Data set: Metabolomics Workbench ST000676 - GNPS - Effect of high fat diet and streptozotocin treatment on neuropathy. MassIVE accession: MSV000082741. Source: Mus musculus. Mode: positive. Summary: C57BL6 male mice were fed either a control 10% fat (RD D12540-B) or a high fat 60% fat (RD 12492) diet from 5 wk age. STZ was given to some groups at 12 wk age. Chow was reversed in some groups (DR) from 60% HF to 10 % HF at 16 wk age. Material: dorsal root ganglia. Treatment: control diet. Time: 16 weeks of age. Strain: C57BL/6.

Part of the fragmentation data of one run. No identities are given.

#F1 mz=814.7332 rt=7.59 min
strong (>30%): 184.073
medium (5-30%): 812.077 796.658 634.605 616.593 185.076
weak (<5%): 125.000

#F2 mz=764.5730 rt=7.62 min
strong (>30%): 764.574 663.455
medium (5-30%): 607.391 551.330 495.267 102.129
weak (<5%): 762.135 439.204 184.074

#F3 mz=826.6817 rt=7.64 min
strong (>30%): 826.680
medium (5-30%): 808.661 664.620 646.611 628.605 184.073
weak (<5%): 809.684 809.663 791.662 767.546 685.605 616.610 382.377 282.283 264.266 185.076

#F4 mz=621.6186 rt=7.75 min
strong (>30%): 603.588 591.590 265.272 264.269
medium (5-30%): 283.285 282.280 253.273 252.269
weak (<5%): 357.354 356.354

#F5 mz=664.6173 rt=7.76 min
strong (>30%): 646.614 608.396 552.333 496.270
medium (5-30%): 628.604 607.391 551.328 495.267 440.208 439.202 264.269
weak (<5%): 616.603 384.145 383.143 327.077

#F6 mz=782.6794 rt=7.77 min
strong (>30%): 641.587 620.598 602.588 264.269
medium (5-30%): 604.603 590.588 252.268
weak (<5%): 780.147 764.640 393.336 390.306 356.353 282.280

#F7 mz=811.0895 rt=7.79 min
strong (>30%): 793.677 792.670 630.618 264.269
medium (5-30%): 751.579 648.629 631.627 612.607 265.273 184.073
weak (<5%): 649.636 627.593 613.613 282.278 252.265

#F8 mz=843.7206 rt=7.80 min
strong (>30%): 826.676 808.666 646.612 184.073
medium (5-30%): 767.662 628.599
weak (<5%): 785.667 664.624 630.616 616.603 605.601 264.269 262.253 185.076

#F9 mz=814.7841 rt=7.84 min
strong (>30%): 185.077 184.074
medium (5-30%): 812.085 796.683 652.626 634.622 125.000
weak (<5%): 632.625

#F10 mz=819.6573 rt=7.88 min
strong (>30%): 819.664
medium (5-30%): 802.677 640.623 622.613 184.073
weak (<5%): 817.645 761.586 186.077 185.077

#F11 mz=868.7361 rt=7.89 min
strong (>30%): 868.732 792.670
medium (5-30%): 810.682 630.618
weak (<5%): 865.950 648.629 612.603 264.270 59.064

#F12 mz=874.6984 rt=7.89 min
strong (>30%): 816.648 689.643
medium (5-30%): 184.073

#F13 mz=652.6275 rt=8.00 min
strong (>30%): 634.624
medium (5-30%): 616.602 547.472 381.298 355.286 264.269
weak (<5%): 604.612 407.312 379.279 285.299 282.278 252.267 59.064

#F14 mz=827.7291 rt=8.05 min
strong (>30%): 809.680 686.615 184.073
medium (5-30%): 810.682 792.668 647.624 630.621 629.608
weak (<5%): 685.609 666.634 264.269 262.252 124.999

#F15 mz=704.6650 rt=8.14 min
strong (>30%): 704.668
medium (5-30%): 59.064
weak (<5%): 702.407 686.644 646.593 628.620 628.597 610.602 589.513 563.532 426.464 392.293 391.277 313.273 262.257 184.075

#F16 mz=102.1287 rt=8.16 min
strong (>30%): 102.128 60.047
medium (5-30%): 60.084
weak (<5%): 74.099 58.069

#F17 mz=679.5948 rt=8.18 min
strong (>30%): 679.595 574.492
medium (5-30%): 663.472 663.453 663.431 662.633 662.533 661.696 661.612 621.617 607.374 406.295 384.314 381.306 59.063
weak (<5%): 662.461 644.649 644.604 643.619 434.320 406.307 405.295 383.324 383.306 382.302 292.243 177.121 135.121

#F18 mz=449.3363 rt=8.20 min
strong (>30%): 449.340 59.064
medium (5-30%): 424.513 424.488
weak (<5%): 127.086

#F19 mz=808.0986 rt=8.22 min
strong (>30%): 417.337 389.303
medium (5-30%): 790.640 667.615 628.567 627.611 540.359 512.329 420.337 420.317 392.307 392.289 281.267 264.268 263.262 262.248 184.088 184.074
weak (<5%): 764.535 667.600 276.265

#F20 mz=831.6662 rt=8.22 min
strong (>30%): 831.674 813.692
medium (5-30%): 651.637 650.634 633.627 632.625 184.074
weak (<5%): 812.692 811.685 669.650 649.635 635.646 631.620 621.630 266.277 265.272 264.269 185.077

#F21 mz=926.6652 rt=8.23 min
strong (>30%): 926.656 868.686
medium (5-30%): 866.637 508.370 448.345
weak (<5%): 741.675 644.625 628.431 568.390 500.286 184.073

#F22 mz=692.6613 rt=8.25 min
strong (>30%): 692.666 674.642 577.516
medium (5-30%): 675.460 657.577 656.641 656.617 414.267 413.270 308.299 301.151 292.297 290.287 264.270 239.241
weak (<5%): 675.605 644.616 634.669 634.649 634.609 634.596 578.544 413.252 393.338 354.423 278.292 184.077 59.061

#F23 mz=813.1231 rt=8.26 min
strong (>30%): 795.684 794.684 650.640 632.632 264.269
medium (5-30%): 651.647 633.637 614.621 282.279 265.274 184.073
weak (<5%): 630.614 616.641 615.626 368.391 252.270

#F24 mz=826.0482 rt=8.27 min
strong (>30%): 807.689 645.638
medium (5-30%): 815.708 664.667 644.633 627.633 262.253
weak (<5%): 807.763 797.689 766.606 685.601 663.635 646.671 646.646 644.656 632.636 629.655 278.287 265.272 264.271 263.259 184.075

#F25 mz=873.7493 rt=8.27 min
strong (>30%): 815.700
medium (5-30%): 873.751 688.633 184.074

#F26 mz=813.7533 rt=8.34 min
strong (>30%): 795.689 633.636
medium (5-30%): 651.649 632.634 617.642 615.626 614.624 603.627 265.271 264.268
weak (<5%): 794.688 650.645 283.283 282.279 252.269 184.073

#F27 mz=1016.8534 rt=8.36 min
strong (>30%): 1016.855 354.410
medium (5-30%): 509.550 508.545
weak (<5%): 370.405

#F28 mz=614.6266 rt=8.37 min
strong (>30%): 579.534 341.306 313.274
medium (5-30%): 597.546 327.290 264.269

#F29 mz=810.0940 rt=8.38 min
strong (>30%): 669.615 630.616 419.353 392.299
medium (5-30%): 792.679 792.653 791.648 648.630 632.647 632.622 618.616 542.349 421.373 307.307 264.268
weak (<5%): 808.028 797.676 612.603 444.340 391.324 390.270 247.262 184.072 135.112

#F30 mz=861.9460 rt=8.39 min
strong (>30%): 861.943 354.410
medium (5-30%): 826.705
weak (<5%): 844.713 834.678 676.630 662.615 508.542

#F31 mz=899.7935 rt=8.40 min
strong (>30%): 899.788 839.694 794.686
medium (5-30%): 841.711 812.702 714.643 632.652 632.624 509.548 508.544 184.073 88.114
weak (<5%): 892.679 841.677 840.573 780.624 758.617 715.651 714.610 713.644 709.622 687.614 656.654 650.638 614.604 264.268 186.078 185.075

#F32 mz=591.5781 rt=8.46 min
strong (>30%): 591.582 354.409
medium (5-30%): 574.394 573.579 573.554 59.062
weak (<5%): 248.215

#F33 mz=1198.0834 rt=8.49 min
strong (>30%): 844.678
medium (5-30%): 1198.074 814.715 652.660
weak (<5%): 184.074

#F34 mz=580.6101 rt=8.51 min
strong (>30%): 580.604
medium (5-30%): 562.590 522.561 312.325 302.143 301.139 268.301
weak (<5%): 563.574 560.805 548.577 545.451 524.548 340.353 286.312 284.292 228.233 59.063

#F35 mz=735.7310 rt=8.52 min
strong (>30%): 735.734 718.532 339.290 282.280 184.074
medium (5-30%): 718.588 700.550 700.527 670.630 653.539 634.645 630.654 630.621 556.528 313.274 185.074 88.115
weak (<5%): 653.569 634.670 612.616 264.265 125.004

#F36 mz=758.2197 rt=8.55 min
strong (>30%): 758.222
medium (5-30%): 503.109 429.088 341.019 281.052
weak (<5%): 741.203 617.578 475.010 420.325 415.036 400.982 395.356 392.296 369.340 367.321 355.070 339.290 326.965 295.107 267.002 221.085 207.032 184.072 147.066

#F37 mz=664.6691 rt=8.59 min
strong (>30%): 664.670 646.643 608.392 552.331 496.267
medium (5-30%): 647.565 629.545 628.644 607.392 606.626 495.264 363.293 341.305 264.268 59.064
weak (<5%): 647.664 616.633 606.596 551.316 549.481 440.211 439.202 384.145 383.147 289.252 282.281 271.238 252.267

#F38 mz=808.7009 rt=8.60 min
strong (>30%): 808.692
medium (5-30%): 765.579 628.635 264.268
weak (<5%): 806.104 790.643 667.603 646.647 645.616 630.649 616.641 497.299 307.299 282.281 278.289 252.268 184.072 164.008

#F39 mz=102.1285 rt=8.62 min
strong (>30%): 102.129 60.085 60.047
weak (<5%): 84.088 74.099 72.083 61.069 58.069 57.072

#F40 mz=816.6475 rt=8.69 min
strong (>30%): 675.629 184.073
weak (<5%): 654.669 185.076

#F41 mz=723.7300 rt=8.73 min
strong (>30%): 706.506 663.456
medium (5-30%): 723.725 665.686 664.453 636.628 618.630 607.395 551.328 495.272 439.311 88.114 59.063
weak (<5%): 705.697 608.390

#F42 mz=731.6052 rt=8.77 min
strong (>30%): 590.563 393.297 392.291 340.293 339.289 184.072
medium (5-30%): 714.648 713.597 713.556 463.298 462.287 308.301
weak (<5%): 467.349 453.548 452.519 307.290 295.312 294.314

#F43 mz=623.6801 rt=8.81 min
strong (>30%): 623.681 536.577
medium (5-30%): 88.114

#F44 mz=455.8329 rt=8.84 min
strong (>30%): 455.833 321.212
medium (5-30%): 407.324
weak (<5%): 163.014 86.098

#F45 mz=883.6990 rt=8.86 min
strong (>30%): 872.713
medium (5-30%): 883.696 873.715 835.617 711.630 184.073
weak (<5%): 689.645

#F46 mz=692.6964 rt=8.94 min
strong (>30%): 692.704 577.521
medium (5-30%): 675.488 674.671 647.457 452.518 414.276 413.258 59.063
weak (<5%): 674.643 657.562 634.648 634.615 441.299 414.264 301.154 184.068

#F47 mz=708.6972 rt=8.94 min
strong (>30%): 708.694
medium (5-30%): 603.531 575.505 437.359 435.343 411.345 409.332 407.323 59.063
weak (<5%): 691.673 691.608 691.575 690.707 673.601 650.645 649.638 632.651 632.622 621.642 575.534 549.485 521.467 453.509 452.525 265.252 264.272 263.235 245.229

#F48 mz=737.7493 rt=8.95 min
strong (>30%): 737.748
medium (5-30%): 720.523 702.581 650.636 649.466 632.653 632.626 438.365 432.286 88.113
weak (<5%): 735.200 720.591 720.563 702.692 702.654 702.545 684.562 650.677 650.655 604.540 603.534 603.507 552.358 436.358 264.266 185.087 184.077 179.996

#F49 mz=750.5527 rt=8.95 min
strong (>30%): 750.557 709.380
medium (5-30%): 88.113
weak (<5%): 707.495

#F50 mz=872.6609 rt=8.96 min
strong (>30%): 184.073
medium (5-30%): 869.922 608.464 125.000
weak (<5%): 689.641 687.627 504.343 184.962 86.098

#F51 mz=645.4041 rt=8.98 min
strong (>30%): 627.661 610.578 587.589
medium (5-30%): 645.406 627.590 627.567 589.563 341.304 282.313
